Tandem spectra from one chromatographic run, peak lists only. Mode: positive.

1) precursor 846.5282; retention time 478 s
846.531 ... 100
115.072 ... 13
171.065 ... 12
508.273 ... 11
842.552 ... 11
790.764 ... 11
843.587 ... 10
452.836 ... 9
317.200 ... 8
652.736 ... 8
306.129 ... 7
842.486 ... 7
290.123 ... 7
273.113 ... 6

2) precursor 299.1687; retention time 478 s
299.171 ... 100
277.107 ... 18
160.064 ... 15
237.932 ... 13
265.023 ... 13
276.931 ... 13
135.069 ... 11
250.936 ... 11
259.170 ... 10
292.951 ... 9
283.171 ... 8
203.016 ... 7
82.940 ... 5

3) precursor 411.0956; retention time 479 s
411.098 ... 100
409.231 ... 29
282.912 ... 11
89.048 ... 10
224.073 ... 9
395.216 ... 9
307.045 ... 8
206.117 ... 7
409.265 ... 7
304.863 ... 7
244.916 ... 7
291.899 ... 7
246.990 ... 6
293.974 ... 6

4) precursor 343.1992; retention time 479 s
343.199 ... 100
277.093 ... 20
251.075 ... 12
167.055 ... 11
163.026 ... 11
259.084 ... 10
207.035 ... 9
321.151 ... 9
179.927 ... 9
305.927 ... 9
293.028 ... 8
98.950 ... 8
162.932 ... 8
149.008 ... 7

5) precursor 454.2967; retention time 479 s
451.296 ... 100
165.086 ... 95
452.295 ... 91
133.082 ... 75
454.295 ... 73
397.935 ... 64
113.134 ... 62
376.198 ... 62
391.210 ... 62
277.221 ... 60
157.067 ... 55
387.213 ... 55
389.224 ... 55
338.883 ... 51

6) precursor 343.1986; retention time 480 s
343.197 ... 100
189.048 ... 13
158.997 ... 9
209.996 ... 9
339.804 ... 8
76.999 ... 7
263.860 ... 6
327.197 ... 6
207.050 ... 5

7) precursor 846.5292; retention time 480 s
846.520 ... 100
842.579 ... 29
89.055 ... 16
793.446 ... 10
754.069 ... 7
221.140 ... 6
232.092 ... 6
808.021 ... 6
463.256 ... 6
216.087 ... 6
843.562 ... 6
166.091 ... 5
183.963 ... 5
315.180 ... 5

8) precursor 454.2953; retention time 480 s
451.293 ... 100
221.142 ... 85
452.299 ... 80
133.082 ... 77
87.044 ... 54
130.995 ... 54
226.119 ... 54
360.072 ... 52
303.145 ... 51
388.907 ... 49
389.225 ... 49
433.166 ... 49
445.757 ... 44
454.290 ... 44

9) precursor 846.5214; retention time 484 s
846.529 ... 100
842.572 ... 30
244.132 ... 12
773.432 ... 12
826.533 ... 10
807.995 ... 9
616.740 ... 9
774.443 ... 9
132.988 ... 8
843.595 ... 8
792.479 ... 8
121.064 ... 8
185.089 ... 8
797.821 ... 7

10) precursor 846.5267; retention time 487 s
846.526 ... 100
842.562 ... 14
331.178 ... 8
725.220 ... 6
601.156 ... 6
523.266 ... 5
215.094 ... 5
489.875 ... 5
290.147 ... 5
415.856 ... 5
416.916 ... 5
183.096 ... 4
421.230 ... 4
842.620 ... 4

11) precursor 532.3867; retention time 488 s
532.389 ... 100
515.359 ... 77
133.085 ... 24
403.235 ... 23
89.057 ... 18
516.367 ... 18
233.190 ... 18
277.216 ... 13
177.111 ... 10
278.214 ... 8
147.078 ... 7
121.062 ... 6
127.034 ... 5
234.193 ... 5

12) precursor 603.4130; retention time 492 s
603.415 ... 100
133.084 ... 63
321.239 ... 44
177.110 ... 42
277.217 ... 39
233.190 ... 37
89.058 ... 34
491.281 ... 33
131.072 ... 24
209.112 ... 23
221.141 ... 21
133.108 ... 18
549.916 ... 18
278.243 ... 18

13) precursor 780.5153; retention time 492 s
780.513 ... 100
233.189 ... 20
133.082 ... 13
177.109 ... 10
277.217 ... 9
234.194 ... 7
117.088 ... 5
147.079 ... 5
353.213 ... 5
119.043 ... 5
777.508 ... 4
131.068 ... 4
131.083 ... 4
259.115 ... 4

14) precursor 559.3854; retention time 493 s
559.389 ... 100
133.083 ... 68
277.219 ... 44
177.111 ... 28
165.089 ... 23
131.073 ... 21
221.139 ... 20
447.257 ... 20
89.055 ... 17
147.079 ... 13
93.068 ... 11
492.870 ... 11
515.359 ... 11
91.052 ... 11

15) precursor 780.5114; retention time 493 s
780.518 ... 100
133.083 ... 23
277.209 ... 17
687.709 ... 17
353.223 ... 14
604.431 ... 13
777.455 ... 13
177.115 ... 12
233.190 ... 12
89.059 ... 12
237.148 ... 12
150.141 ... 11
724.354 ... 11
178.108 ... 11

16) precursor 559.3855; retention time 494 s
559.392 ... 100
89.056 ... 77
133.080 ... 43
447.260 ... 30
177.103 ... 29
278.216 ... 23
233.182 ... 20
277.215 ... 20
265.168 ... 19
266.173 ... 16
288.941 ... 16
253.150 ... 16
238.944 ... 15
475.836 ... 15

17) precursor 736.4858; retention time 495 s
736.481 ... 100
133.085 ... 40
277.214 ... 37
177.110 ... 26
89.057 ... 22
278.218 ... 20
233.186 ... 19
121.064 ... 16
259.205 ... 16
309.189 ... 15
582.266 ... 15
321.249 ... 14
353.216 ... 13
175.093 ... 12

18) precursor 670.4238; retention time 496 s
670.422 ... 100
133.082 ... 5
232.095 ... 4
435.216 ... 4
331.174 ... 4
171.059 ... 3
347.171 ... 3
419.240 ... 3
668.508 ... 3
463.268 ... 3
202.085 ... 3
243.128 ... 3
155.070 ... 3
216.091 ... 2

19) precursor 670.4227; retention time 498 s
670.422 ... 100
243.120 ... 6
171.062 ... 5
597.332 ... 5
435.227 ... 4
557.297 ... 4
271.151 ... 4
331.174 ... 4
188.056 ... 3
278.850 ... 3
653.320 ... 3
569.842 ... 3
419.220 ... 3
221.152 ... 2

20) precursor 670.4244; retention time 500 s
670.424 ... 100
667.363 ... 6
171.062 ... 4
232.096 ... 4
405.252 ... 4
477.837 ... 4
132.988 ... 3
347.167 ... 3
418.975 ... 3
668.396 ... 3
127.035 ... 3
164.918 ... 3
182.081 ... 3
657.292 ... 3

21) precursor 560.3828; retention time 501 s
560.383 ... 100
277.217 ... 25
133.083 ... 19
233.190 ... 19
121.064 ... 15
447.260 ... 11
89.057 ... 11
165.090 ... 9
177.111 ... 9
403.237 ... 7
515.359 ... 7
321.240 ... 7
516.357 ... 6
87.039 ... 6

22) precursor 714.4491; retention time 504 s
714.453 ... 100
287.147 ... 9
479.252 ... 7
233.196 ... 6
711.484 ... 6
419.224 ... 6
171.063 ... 5
234.192 ... 5
173.077 ... 4
215.089 ... 4
186.085 ... 4
273.113 ... 3
641.361 ... 3
507.282 ... 3

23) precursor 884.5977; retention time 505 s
884.597 ... 100
277.218 ... 31
233.191 ... 28
353.215 ... 12
177.111 ... 11
747.541 ... 10
134.090 ... 10
750.841 ... 9
236.084 ... 9
487.729 ... 9
161.134 ... 9
306.868 ... 8
321.253 ... 8
236.131 ... 8

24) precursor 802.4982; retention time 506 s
802.505 ... 100
798.551 ... 20
287.147 ... 6
605.999 ... 6
799.556 ... 5
278.224 ... 4
689.361 ... 4
793.315 ... 4
714.410 ... 4
386.137 ... 4
712.878 ... 4
478.674 ... 3
623.446 ... 3
800.849 ... 3

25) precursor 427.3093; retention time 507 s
315.179 ... 100
121.062 ... 30
165.087 ... 24
362.085 ... 17
314.034 ... 17
233.183 ... 15
357.961 ... 14
425.229 ... 13
133.087 ... 13
147.079 ... 13
288.930 ... 13
379.190 ... 13
390.726 ... 13
361.406 ... 12

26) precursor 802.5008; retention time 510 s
802.502 ... 100
798.552 ... 26
799.545 ... 8
314.114 ... 7
551.299 ... 7
201.947 ... 6
262.844 ... 6
277.087 ... 6
233.199 ... 6
165.087 ... 5
89.055 ... 5
375.194 ... 5
799.505 ... 5
527.721 ... 5

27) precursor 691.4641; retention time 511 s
691.472 ... 100
133.085 ... 92
277.222 ... 61
89.055 ... 52
177.110 ... 47
321.242 ... 38
165.092 ... 25
579.335 ... 25
552.987 ... 23
234.192 ... 22
327.199 ... 21
89.041 ... 21
409.289 ... 21
297.173 ... 20

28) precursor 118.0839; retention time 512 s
118.085 ... 100
92.960 ... 18
76.924 ... 9

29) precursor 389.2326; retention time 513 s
389.232 ... 100
387.227 ... 38
387.728 ... 13
387.269 ... 7
133.085 ... 7
271.026 ... 7
161.128 ... 6
89.054 ... 5
365.210 ... 5
251.076 ... 5
85.097 ... 5
170.973 ... 5
332.843 ... 4
121.061 ... 4

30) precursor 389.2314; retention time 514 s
389.233 ... 100
387.228 ... 13
387.727 ... 12
252.083 ... 7
182.078 ... 5
277.097 ... 5
354.152 ... 4
133.099 ... 4
313.140 ... 4
265.121 ... 3
281.947 ... 3
365.923 ... 3
359.679 ... 3
297.077 ... 3

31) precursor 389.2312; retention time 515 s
389.227 ... 100
387.225 ... 36
387.724 ... 23
133.085 ... 12
371.225 ... 9
270.979 ... 8
288.948 ... 8
265.882 ... 8
131.002 ... 7
329.187 ... 7
105.030 ... 7
314.943 ... 6
253.022 ... 6
347.175 ... 5

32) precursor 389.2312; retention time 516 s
389.234 ... 100
387.222 ... 56
387.729 ... 44
371.222 ... 15
361.938 ... 12
259.792 ... 10
340.966 ... 10
136.057 ... 9
387.465 ... 9
89.055 ... 9
213.053 ... 9
295.218 ... 8
301.983 ... 7
316.945 ... 7

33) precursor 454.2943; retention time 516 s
133.085 ... 100
451.305 ... 77
452.293 ... 76
221.142 ... 55
340.000 ... 53
349.223 ... 53
277.224 ... 51
234.181 ... 45
303.163 ... 42
315.182 ... 41
427.688 ... 41
165.109 ... 40
199.097 ... 38
113.132 ... 36

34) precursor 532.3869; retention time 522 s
532.388 ... 100
515.357 ... 76
233.190 ... 35
516.362 ... 26
89.055 ... 19
403.231 ... 18
133.083 ... 18
277.221 ... 15
165.090 ... 9
177.109 ... 8
147.078 ... 6
127.037 ... 5
278.221 ... 5
210.116 ... 4

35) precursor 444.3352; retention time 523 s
427.311 ... 100
444.336 ... 66
315.183 ... 58
89.055 ... 39
428.310 ... 38
121.064 ... 27
233.186 ... 26
147.079 ... 20
133.085 ... 17
165.085 ... 14
316.182 ... 11
204.104 ... 9
234.196 ... 8
148.086 ... 8

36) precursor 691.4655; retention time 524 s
691.470 ... 100
133.086 ... 58
89.054 ... 56
177.112 ... 39
277.217 ... 27
579.341 ... 18
321.243 ... 18
221.138 ... 16
459.293 ... 15
175.093 ... 13
688.399 ... 12
580.334 ... 12
263.007 ... 11
178.126 ... 10

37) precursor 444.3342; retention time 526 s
427.308 ... 100
315.185 ... 98
133.084 ... 28
121.062 ... 21
428.305 ... 17
233.191 ... 17
165.090 ... 14
316.200 ... 12
429.310 ... 12
315.141 ... 11
89.053 ... 8
188.834 ... 6
309.898 ... 6
277.247 ... 6

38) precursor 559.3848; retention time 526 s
559.391 ... 100
277.216 ... 53
133.083 ... 46
89.055 ... 41
177.111 ... 37
233.195 ... 33
147.080 ... 19
221.141 ... 19
403.239 ... 19
234.199 ... 18
209.119 ... 16
299.057 ... 15
165.088 ... 14
168.150 ... 14

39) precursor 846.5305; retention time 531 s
846.527 ... 100
842.567 ... 21
842.516 ... 14
133.085 ... 14
843.558 ... 11
172.067 ... 9
720.231 ... 9
299.963 ... 9
699.677 ... 8
137.054 ... 8
732.525 ... 8
496.924 ... 7
285.069 ... 7
419.228 ... 7

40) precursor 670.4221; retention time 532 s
670.423 ... 100
419.222 ... 5
155.065 ... 3
127.032 ... 3
172.057 ... 3
257.127 ... 2
668.475 ... 2
348.178 ... 2
259.114 ... 2
199.091 ... 2
175.149 ... 2
508.275 ... 2
215.056 ... 2
597.327 ... 2

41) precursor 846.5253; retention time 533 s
846.524 ... 100
842.592 ... 10
808.004 ... 9
202.078 ... 9
416.939 ... 9
406.894 ... 9
606.489 ... 8
141.051 ... 8
170.035 ... 8
625.660 ... 7
695.794 ... 7
248.207 ... 6
703.212 ... 6
714.451 ... 6

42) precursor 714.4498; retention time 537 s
714.449 ... 100
710.506 ... 9
479.252 ... 5
711.499 ... 4
463.254 ... 4
331.166 ... 4
123.078 ... 4
216.094 ... 4
199.093 ... 4
218.067 ... 4
375.206 ... 3
234.203 ... 3
87.039 ... 3
276.104 ... 3

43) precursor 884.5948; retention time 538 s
884.592 ... 100
233.189 ... 26
277.216 ... 15
87.038 ... 13
134.098 ... 11
89.061 ... 11
220.935 ... 9
121.063 ... 9
259.207 ... 9
149.092 ... 8
629.848 ... 8
309.184 ... 7
354.223 ... 7
117.088 ... 7

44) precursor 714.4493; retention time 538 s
714.453 ... 100
201.075 ... 5
391.194 ... 5
287.158 ... 4
285.882 ... 4
133.083 ... 4
271.151 ... 4
711.485 ... 4
463.253 ... 4
150.099 ... 4
550.822 ... 4
654.717 ... 3
694.470 ... 3
393.875 ... 3

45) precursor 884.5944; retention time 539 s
884.595 ... 100
233.193 ... 12
133.082 ... 11
303.240 ... 9
113.056 ... 9
165.090 ... 9
634.817 ... 9
661.271 ... 9
265.141 ... 8
239.985 ... 8
263.111 ... 8
751.745 ... 8
279.232 ... 8
298.859 ... 8

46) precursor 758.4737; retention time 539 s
758.477 ... 100
754.537 ... 8
755.525 ... 6
171.061 ... 5
331.176 ... 5
755.491 ... 4
188.073 ... 4
147.080 ... 4
375.201 ... 3
454.788 ... 3
391.194 ... 3
217.100 ... 3
303.147 ... 3
615.229 ... 3

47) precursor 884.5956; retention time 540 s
884.592 ... 100
867.574 ... 27
233.195 ... 20
133.083 ... 19
278.221 ... 14
135.083 ... 13
234.199 ... 11
150.075 ... 10
306.866 ... 9
881.032 ... 9
117.059 ... 8
87.038 ... 8
147.078 ... 8
277.216 ... 8

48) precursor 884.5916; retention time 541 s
884.592 ... 100
233.195 ... 31
87.039 ... 27
255.159 ... 19
234.198 ... 17
177.114 ... 17
867.552 ... 16
89.057 ... 14
743.505 ... 14
746.185 ... 13
778.928 ... 13
868.581 ... 12
133.083 ... 12
175.094 ... 12

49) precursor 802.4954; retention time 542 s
802.503 ... 100
798.545 ... 12
259.116 ... 7
287.145 ... 6
567.283 ... 6
798.594 ... 6
227.128 ... 5
235.022 ... 5
783.567 ... 5
127.025 ... 4
799.562 ... 4
531.251 ... 4
743.146 ... 4
800.562 ... 4

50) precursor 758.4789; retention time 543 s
758.475 ... 100
287.150 ... 7
754.506 ... 7
754.534 ... 6
368.026 ... 6
419.231 ... 5
171.065 ... 5
756.532 ... 5
479.259 ... 5
199.098 ... 4
215.088 ... 4
566.775 ... 4
177.125 ... 4
332.978 ... 4

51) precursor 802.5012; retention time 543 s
802.504 ... 100
199.090 ... 8
799.520 ... 7
271.155 ... 6
87.078 ... 6
375.202 ... 5
798.539 ... 5
730.413 ... 5
740.615 ... 4
765.567 ... 4
165.097 ... 4
235.131 ... 4
218.072 ... 4
233.189 ... 4

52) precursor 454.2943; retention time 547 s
451.292 ... 100
271.133 ... 44
254.144 ... 40
348.222 ... 35
419.215 ... 30
168.110 ... 29
329.165 ... 29
128.945 ... 28
133.084 ... 28
315.213 ... 28
419.141 ... 28
424.169 ... 27
188.097 ... 26
388.263 ... 24

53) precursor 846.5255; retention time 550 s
846.527 ... 100
842.575 ... 19
363.149 ... 8
803.105 ... 7
843.580 ... 7
561.730 ... 6
689.842 ... 6
133.093 ... 6
843.997 ... 6
595.348 ... 5
185.077 ... 5
808.007 ... 5
777.421 ... 5
814.390 ... 5

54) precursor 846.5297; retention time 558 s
846.532 ... 100
842.586 ... 31
772.739 ... 21
808.015 ... 14
507.273 ... 11
463.249 ... 9
148.080 ... 9
224.898 ... 9
435.246 ... 8
669.576 ... 8
192.019 ... 8
424.924 ... 8
87.039 ... 7
491.323 ... 7

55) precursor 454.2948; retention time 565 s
452.292 ... 100
89.056 ... 89
451.302 ... 89
304.199 ... 80
255.930 ... 71
173.087 ... 69
165.093 ... 65
221.142 ... 56
130.060 ... 55
209.111 ... 55
243.146 ... 55
333.037 ... 53
144.073 ... 49
121.062 ... 47

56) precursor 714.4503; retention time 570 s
714.448 ... 100
271.152 ... 6
479.249 ... 4
710.495 ... 4
711.505 ... 3
201.075 ... 3
247.118 ... 3
641.357 ... 3
359.208 ... 3
624.827 ... 3
232.093 ... 2
215.077 ... 2
681.207 ... 2
229.107 ... 2

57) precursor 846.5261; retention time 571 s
846.521 ... 100
842.577 ... 23
843.593 ... 11
600.735 ... 10
567.299 ... 10
807.995 ... 9
463.250 ... 9
696.982 ... 9
840.749 ... 8
287.147 ... 8
287.181 ... 7
133.086 ... 7
233.192 ... 7
305.119 ... 7

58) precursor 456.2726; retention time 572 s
456.271 ... 100
248.132 ... 20
89.057 ... 17
254.144 ... 11
177.107 ... 10
389.221 ... 10
144.077 ... 10
122.066 ... 9
209.123 ... 9
149.098 ... 9
418.697 ... 8
166.088 ... 7
390.225 ... 7
453.774 ... 7

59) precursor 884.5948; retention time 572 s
884.594 ... 100
277.222 ... 20
133.085 ... 17
221.135 ... 15
89.055 ... 14
233.200 ... 14
867.544 ... 13
149.099 ... 12
147.076 ... 11
867.586 ... 10
655.377 ... 9
209.121 ... 9
385.184 ... 9
868.565 ... 9

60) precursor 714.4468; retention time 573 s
714.446 ... 100
287.146 ... 6
463.250 ... 6
711.504 ... 4
641.353 ... 4
199.090 ... 4
710.491 ... 3
227.126 ... 3
271.161 ... 3
391.199 ... 3
171.059 ... 3
278.220 ... 3
186.089 ... 3
215.086 ... 3

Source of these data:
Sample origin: Citrus sinensis
Acquired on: maXis 4G
Study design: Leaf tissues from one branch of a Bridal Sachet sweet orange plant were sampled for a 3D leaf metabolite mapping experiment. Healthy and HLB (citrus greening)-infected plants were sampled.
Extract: ethanol (100%)
Material: leaf
Dataset: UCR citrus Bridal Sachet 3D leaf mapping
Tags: citrus, orange, HLB, greening, leaf
Accession: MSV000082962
